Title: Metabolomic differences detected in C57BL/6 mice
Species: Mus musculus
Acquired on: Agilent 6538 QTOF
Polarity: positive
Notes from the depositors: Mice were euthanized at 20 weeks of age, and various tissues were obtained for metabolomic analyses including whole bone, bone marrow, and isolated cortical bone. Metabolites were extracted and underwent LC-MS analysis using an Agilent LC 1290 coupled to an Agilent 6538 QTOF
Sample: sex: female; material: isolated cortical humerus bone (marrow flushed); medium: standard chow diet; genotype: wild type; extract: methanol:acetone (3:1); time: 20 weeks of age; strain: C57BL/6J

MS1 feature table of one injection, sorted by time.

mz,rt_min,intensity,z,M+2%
488.229,5.23,5.8e3,-,-
316.231,5.23,5.4e3,-,-
808.503,5.23,4.7e3,1,97
217.103,5.23,3.8e3,-,-
314.175,5.23,3.7e3,-,-
258.141,5.23,2.9e3,-,-
215.961,5.23,2.7e3,-,-
470.299,5.23,2.7e3,-,-
352.191,5.23,2.3e3,-,-
301.067,5.23,2.3e3,-,-
510.210,5.23,2.3e3,-,-
287.000,5.23,2.3e3,-,-
456.287,5.23,1.9e3,-,-
223.150,5.23,1.8e3,-,-
113.028,5.23,1.7e3,-,-
166.133,5.25,8.1e3,-,-
322.184,5.25,6.0e3,-,-
348.007,5.25,5.7e3,-,-
519.245,5.25,3.7e3,-,-
260.190,5.25,3.5e3,-,-
265.110,5.25,3.3e3,-,-
536.367,5.25,3.1e3,-,-
351.044,5.25,2.4e3,-,-
876.492,5.25,2.2e3,-,-
675.254,5.25,2.1e3,-,-
399.353,5.25,1.8e3,-,-
798.546,5.25,1.4e3,-,-
530.279,5.27,4.7e3,-,-
310.052,5.27,4.4e3,-,-
437.307,5.27,4.0e3,-,-
859.517,5.27,3.6e3,1,-
453.164,5.27,3.0e3,-,-
534.307,5.27,2.4e3,-,-
151.126,5.27,2.2e3,-,-
764.943,5.27,2.1e3,-,-
344.293,5.27,2.0e3,-,-
421.332,5.27,1.9e3,-,-
139.910,5.27,1.7e3,-,-
383.242,5.27,1.4e3,-,-
114.891,5.29,8.1e3,-,-
